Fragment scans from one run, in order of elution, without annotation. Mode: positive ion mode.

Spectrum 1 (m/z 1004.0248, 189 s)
medium (5 to 20%): 932.674 924.092 882.975 855.741 709.812 708.869 695.725 664.779 604.719 588.956 547.530 480.894 469.411 435.980 429.878 420.783 293.115
very strong (over 50%): 943.996

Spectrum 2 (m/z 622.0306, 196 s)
medium (5 to 20%): 540.003 530.971 460.086 455.978 432.835 430.997 428.970 427.172 425.905 416.777 390.829 386.047 384.890 381.009 309.950 260.934 209.126
very strong (over 50%): 622.030

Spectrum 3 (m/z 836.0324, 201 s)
medium (5 to 20%): 833.325 765.250 763.954 718.866 646.659 576.856 564.041 525.727 515.056 496.390 478.351 452.881 426.118 424.708
strong (20 to 50%): 836.033 809.009 691.485
very strong (over 50%): 808.011

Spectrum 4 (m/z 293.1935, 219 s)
medium (5 to 20%): 277.060 269.141 257.126 249.118 248.162 240.108 238.864 228.976 227.137 224.763 213.109 202.126 184.101
strong (20 to 50%): 266.084 212.095 194.090
very strong (over 50%): 248.114 230.106

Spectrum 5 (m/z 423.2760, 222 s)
strong (20 to 50%): 312.801
very strong (over 50%): 407.211 386.864 376.191 371.056 364.978 350.949 337.204 331.179 312.906 306.146 298.818 288.954 273.806 258.901 250.803 225.122 207.092

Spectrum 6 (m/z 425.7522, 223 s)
strong (20 to 50%): 326.957 176.890
very strong (over 50%): 419.232 365.136 358.019 348.923 333.993 321.187 319.852 309.065 306.999 304.963 302.995 299.190 258.927 253.141 240.113 233.077

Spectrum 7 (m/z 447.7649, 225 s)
strong (20 to 50%): 430.124 429.071 373.763 372.978 337.197 320.167 317.206 314.932 305.065 300.969 293.150 257.988
very strong (over 50%): 405.205 375.194 367.001 262.120 221.112 200.998

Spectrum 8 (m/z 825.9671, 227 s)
medium (5 to 20%): 822.012 674.018 666.709 665.750 661.979 658.988 628.780 615.190 608.034 602.857 589.708 540.957 498.956 391.029 363.935 324.878 225.110
very strong (over 50%): 825.970

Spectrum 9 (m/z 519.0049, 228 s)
strong (20 to 50%): 475.008 433.483 424.976 424.467 405.327 386.977 378.091 371.045 369.782 368.986 366.946 304.974 297.022 210.108
very strong (over 50%): 489.484 442.486 395.485 312.957

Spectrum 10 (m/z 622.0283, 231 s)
medium (5 to 20%): 558.011 550.423 540.019 490.110 429.944 418.241 396.029 386.974 386.675 355.994 352.965 346.940 342.935 327.975 230.898
strong (20 to 50%): 477.982 370.699
very strong (over 50%): 622.031

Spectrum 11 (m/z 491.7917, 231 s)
strong (20 to 50%): 482.257 355.216 306.830 251.106
very strong (over 50%): 481.252 387.988 383.889 383.281 375.039 359.081 335.113 317.120 305.030 277.830 277.104 265.145 252.947 224.927

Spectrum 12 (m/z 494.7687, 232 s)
medium (5 to 20%): 492.774 491.755 479.246 451.185 406.846 396.875 390.045 376.937 367.217 342.258 325.887 320.109 285.079 244.981 216.996 197.076 194.834
very strong (over 50%): 494.772

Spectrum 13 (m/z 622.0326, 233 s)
medium (5 to 20%): 559.281 558.013 517.225 509.285 502.015 500.916 481.879 460.005 440.895 438.867 425.452 372.971 351.972 328.922 324.835 307.115 250.799
very strong (over 50%): 622.034

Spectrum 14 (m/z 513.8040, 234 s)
strong (20 to 50%): 491.257 480.481 479.249 441.001 424.979 412.969 404.439 391.191 383.095 281.909 228.109
very strong (over 50%): 481.991 480.134 414.877 386.473 341.423 278.940 253.965

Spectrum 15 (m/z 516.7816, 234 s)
medium (5 to 20%): 514.270 465.219 437.265 417.076 391.007 386.470 370.879 368.968 365.001 361.108 358.875 346.934 337.099
strong (20 to 50%): 492.254 453.949 324.984 274.001
very strong (over 50%): 516.782

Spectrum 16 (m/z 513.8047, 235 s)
strong (20 to 50%): 498.970 432.907 395.066 331.178 249.041 215.126
very strong (over 50%): 513.811 512.253 491.761 489.222 425.475 406.868 399.182 381.116 363.989 358.954 243.118 187.070

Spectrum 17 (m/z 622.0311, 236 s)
medium (5 to 20%): 602.041 552.904 540.012 480.480 466.874 465.115 463.021 410.862 408.213 402.847 386.723 372.822 340.100 317.907 292.154 288.954 285.965
very strong (over 50%): 622.030

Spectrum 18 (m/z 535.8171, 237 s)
very strong (over 50%): 523.263 518.617 469.194 462.854 423.731 419.241 414.892 397.010 378.955 349.197 283.175 279.028 258.886 251.090 239.152 239.060 222.188 175.981

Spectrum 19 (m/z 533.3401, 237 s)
very strong (over 50%): 499.170 487.165 480.882 470.455 463.265 459.187 435.241 425.076 424.874 424.480 405.161 391.206 386.471 328.212 309.029 277.107 238.929 218.093

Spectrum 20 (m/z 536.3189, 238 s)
strong (20 to 50%): 525.276 519.153 517.037 479.944 454.921 452.755 417.082 392.950
very strong (over 50%): 519.050 507.504 428.990 425.957 417.799 375.203 368.072 348.838 275.020 263.040

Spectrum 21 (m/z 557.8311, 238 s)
very strong (over 50%): 534.023 504.983 464.035 444.802 420.874 419.909 415.165 379.456 353.068 320.718 313.931 306.156 300.972 250.060 239.155 198.040 190.121 188.109

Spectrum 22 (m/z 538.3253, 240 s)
strong (20 to 50%): 491.038 480.474 450.716 389.018 386.929 381.870 358.952 356.797 350.078 328.870 326.986 321.208 292.913
very strong (over 50%): 501.306 395.485 229.151 221.119 177.110

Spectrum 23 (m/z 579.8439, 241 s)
very strong (over 50%): 545.878 539.582 477.827 464.920 461.452 459.272 448.057 426.868 396.962 396.817 386.472 373.041 334.028 265.168 243.121 239.030 230.155 221.137

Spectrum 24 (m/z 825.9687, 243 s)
medium (5 to 20%): 823.033 678.875 646.868 642.939 604.983 554.902 537.008 431.886 401.166 400.033 367.116 366.891 323.105 321.211
strong (20 to 50%): 822.028 602.037 469.926
very strong (over 50%): 825.968

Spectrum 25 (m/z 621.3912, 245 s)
very strong (over 50%): 613.348 606.576 516.148 515.968 498.608 498.491 482.995 459.850 434.933 424.934 424.753 414.275 331.227 287.141 265.179 235.044 218.969 215.064

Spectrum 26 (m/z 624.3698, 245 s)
medium (5 to 20%): 621.383 419.215 416.981 402.058 391.914 195.116
strong (20 to 50%): 591.939 553.330 523.819 508.277 481.273 469.003 455.981 455.057 415.253 379.839 289.929
very strong (over 50%): 622.032

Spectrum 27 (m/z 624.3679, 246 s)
medium (5 to 20%): 613.325 567.291 558.801 558.019 532.898 527.983 520.968 506.057 462.037 422.885 418.684 366.137 344.966 309.192 304.942 297.948 221.131
very strong (over 50%): 622.027

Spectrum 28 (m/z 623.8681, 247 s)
medium (5 to 20%): 620.937 572.982 545.249 524.948 521.404 498.495 441.947 441.083 440.885 391.199 361.037 308.932 287.146 242.973 237.083 219.070 192.960
very strong (over 50%): 622.031

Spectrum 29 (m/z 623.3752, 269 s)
very strong (over 50%): 585.034 555.692 495.031 476.898 446.842 442.428 435.256 413.946 401.926 389.056 376.814 375.925 360.133 350.918 347.016 292.941 221.136 214.920

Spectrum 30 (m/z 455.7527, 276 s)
strong (20 to 50%): 426.217 336.144 335.148 277.131 271.142 253.205 252.193 243.212 242.212 238.131
very strong (over 50%): 391.179 353.156 326.165 325.158 309.221 272.129 266.126 225.101

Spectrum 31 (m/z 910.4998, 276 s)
medium (5 to 20%): 894.493 893.511 868.480 785.603 750.411 743.348 722.403 643.320 641.304 623.993 622.329 604.341 577.246 533.601 457.178 409.185 392.462
very strong (over 50%): 910.501

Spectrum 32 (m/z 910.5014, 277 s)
medium (5 to 20%): 769.150 750.451 733.422 708.111 643.310 619.857 605.340 584.268 510.752 481.219 459.329 368.787 353.158 271.139
strong (20 to 50%): 752.456 674.097 622.359
very strong (over 50%): 910.496

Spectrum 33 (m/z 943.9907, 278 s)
weak (up to 5%): 748.387
medium (5 to 20%): 862.747 792.869 715.614 694.048 692.890 670.920 611.125 589.856 584.825 546.747 540.685 493.352 451.754 378.845 317.929 271.081
very strong (over 50%): 943.987

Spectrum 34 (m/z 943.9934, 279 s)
weak (up to 5%): 902.000 757.754 704.887 671.323
medium (5 to 20%): 879.041 816.932 724.922 558.072 527.973 498.512 455.975 451.493 442.482 424.976 402.456 388.043 336.979
very strong (over 50%): 943.995

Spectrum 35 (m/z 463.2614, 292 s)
strong (20 to 50%): 460.203 454.210 436.202 426.214 410.181 370.184 326.165 325.167 323.230 291.955 257.090 256.103 175.081
very strong (over 50%): 353.158 335.145 289.154 266.209 225.099

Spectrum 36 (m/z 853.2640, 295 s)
medium (5 to 20%): 850.054 770.974 725.668 710.673 692.186 632.113 617.330 519.183 481.735 377.058 371.229 308.838 294.824 199.124 178.116 177.112
strong (20 to 50%): 809.006
very strong (over 50%): 808.003

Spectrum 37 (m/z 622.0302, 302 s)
medium (5 to 20%): 614.342 550.967 525.281 513.864 498.606 491.760 481.257 460.748 394.454 352.197 336.847 315.170 309.189 306.152 221.139 210.120 175.093
very strong (over 50%): 622.030

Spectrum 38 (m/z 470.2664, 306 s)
strong (20 to 50%): 436.194 411.193 410.176 391.163 372.979 359.705 355.682 337.244 325.165 306.670 298.234 281.226 273.123 271.140 240.098 177.170
very strong (over 50%): 353.157 280.230

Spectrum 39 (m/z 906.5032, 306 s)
medium (5 to 20%): 883.998 878.478 804.709 778.432 716.513 618.798 610.292 609.268 582.429 540.889 482.207 463.207 446.816 353.159 308.950 265.162 239.087
very strong (over 50%): 906.501

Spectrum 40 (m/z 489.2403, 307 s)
strong (20 to 50%): 489.241 474.735 459.714 437.720 435.710 362.685 353.691 323.159 307.665
very strong (over 50%): 480.233 479.746 473.734 466.727 458.221 457.718 452.226 449.228 443.218

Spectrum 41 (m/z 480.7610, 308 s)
strong (20 to 50%): 436.194 383.126
very strong (over 50%): 450.727 448.185 444.760 426.045 421.191 412.959 409.225 394.920 382.673 352.844 338.274 331.671 325.927 288.942 272.122 255.110

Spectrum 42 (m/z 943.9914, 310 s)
medium (5 to 20%): 941.514 940.536 939.534 862.478 670.499 651.626 642.305 612.077 460.241 437.757 428.193 403.470 388.988 307.154 273.901 219.180 219.118
very strong (over 50%): 943.994

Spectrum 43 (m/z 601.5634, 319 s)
weak (up to 5%): 564.759 537.038 494.987 447.093 418.800 409.157 393.902 391.863 381.773 375.167 350.829 345.814 240.265 233.008
medium (5 to 20%): 302.286
strong (20 to 50%): 301.287 241.234
very strong (over 50%): 240.230

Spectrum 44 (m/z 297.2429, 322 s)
weak (up to 5%): 258.063 254.939
medium (5 to 20%): 266.028 259.055 231.015 186.835 176.078
very strong (over 50%): 240.233

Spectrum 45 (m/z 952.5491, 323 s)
medium (5 to 20%): 935.494 922.006 911.528 885.435 867.604 807.047 793.470 792.449 776.752 642.300 614.991 599.258 462.692 412.198 353.168 229.132
strong (20 to 50%): 513.240
very strong (over 50%): 952.538

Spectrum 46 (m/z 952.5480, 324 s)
medium (5 to 20%): 921.985 920.506 891.160 793.477 752.042 735.004 688.627 664.389 643.308 641.303 640.672 595.172 480.467 458.775 428.202 426.212 351.102
very strong (over 50%): 952.553

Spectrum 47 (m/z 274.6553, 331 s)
strong (20 to 50%): 255.108 176.143
very strong (over 50%): 257.072 256.262 226.112

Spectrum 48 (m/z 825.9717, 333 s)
medium (5 to 20%): 824.012 822.004 805.704 701.026 693.997 640.074 578.791 546.722 537.489 451.117 447.911 409.888 386.187 368.975 353.896 307.058 261.037
very strong (over 50%): 825.966

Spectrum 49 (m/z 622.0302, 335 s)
medium (5 to 20%): 583.553 567.061 540.014 524.259 513.077 507.227 476.960 459.895 455.996 446.047 441.048 414.854 398.768 328.914 303.002 285.927 236.958
very strong (over 50%): 622.027

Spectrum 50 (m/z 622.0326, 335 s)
medium (5 to 20%): 619.410 575.168 568.303 565.066 561.522 540.013 539.023 500.771 487.015 455.782 436.930 434.819 390.203 346.396 324.834 300.920 287.141
very strong (over 50%): 622.029

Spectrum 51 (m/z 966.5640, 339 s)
medium (5 to 20%): 869.654 860.858 832.838 471.860 458.225 424.731 315.116
strong (20 to 50%): 821.199 802.168 793.417 786.163 425.166 379.064 352.972 323.137 309.211 291.933
very strong (over 50%): 966.558

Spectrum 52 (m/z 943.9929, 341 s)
medium (5 to 20%): 932.437 826.151 730.870 722.998 686.836 677.000 662.024 650.314 507.485 504.691 428.202 365.942 363.203 348.899 345.056 329.112 237.162
very strong (over 50%): 943.991

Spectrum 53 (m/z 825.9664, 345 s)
medium (5 to 20%): 769.997 750.941 718.414 704.093 637.858 636.681 583.053 555.892 497.030 439.187 427.739 416.835 409.188 407.053 398.848 244.128
strong (20 to 50%): 202.023
very strong (over 50%): 825.971

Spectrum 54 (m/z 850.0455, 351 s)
weak (up to 5%): 807.934 676.974 675.981 565.794 416.207 415.207 413.179 408.016 370.971 310.760 281.135 277.084
medium (5 to 20%): 810.024 438.197 437.244
strong (20 to 50%): 809.006 437.195
very strong (over 50%): 807.999

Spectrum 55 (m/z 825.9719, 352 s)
medium (5 to 20%): 823.035 724.118 696.266 674.932 651.010 537.987 527.015 499.995 450.863 438.201 405.365 392.808 361.170 337.288 330.013 214.879
strong (20 to 50%): 822.025
very strong (over 50%): 825.963

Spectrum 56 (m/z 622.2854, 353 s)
medium (5 to 20%): 585.030 471.214 401.150 394.678 387.088 353.178 326.916
strong (20 to 50%): 563.270 562.280 539.988 502.247 442.215 428.251 382.203 369.893 221.076
very strong (over 50%): 622.276 240.177

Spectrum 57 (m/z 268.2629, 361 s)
medium (5 to 20%): 240.925 229.108 216.871 211.209 193.108
very strong (over 50%): 268.261

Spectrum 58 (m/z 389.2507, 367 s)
medium (5 to 20%): 387.237 371.142 347.044 331.210 329.151 319.241 313.189 301.089 291.120 273.132 263.159 249.075 247.978 202.933 197.076
very strong (over 50%): 389.250

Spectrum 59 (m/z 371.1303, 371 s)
weak (up to 5%): 355.139 309.140 204.894 201.158 189.161
medium (5 to 20%): 358.174 318.142 308.932 294.346 278.046 263.061 237.006 198.969 169.033
strong (20 to 50%): 336.155 317.137
very strong (over 50%): 353.165 335.152

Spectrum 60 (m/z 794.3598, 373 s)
medium (5 to 20%): 734.026 711.370 674.308 673.329 665.329 636.947 614.291 562.619 549.185 435.235 435.045 380.079 301.175 235.068
strong (20 to 50%): 735.349 734.340 292.204
very strong (over 50%): 794.358

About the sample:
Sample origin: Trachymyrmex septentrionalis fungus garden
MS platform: maXis
Sample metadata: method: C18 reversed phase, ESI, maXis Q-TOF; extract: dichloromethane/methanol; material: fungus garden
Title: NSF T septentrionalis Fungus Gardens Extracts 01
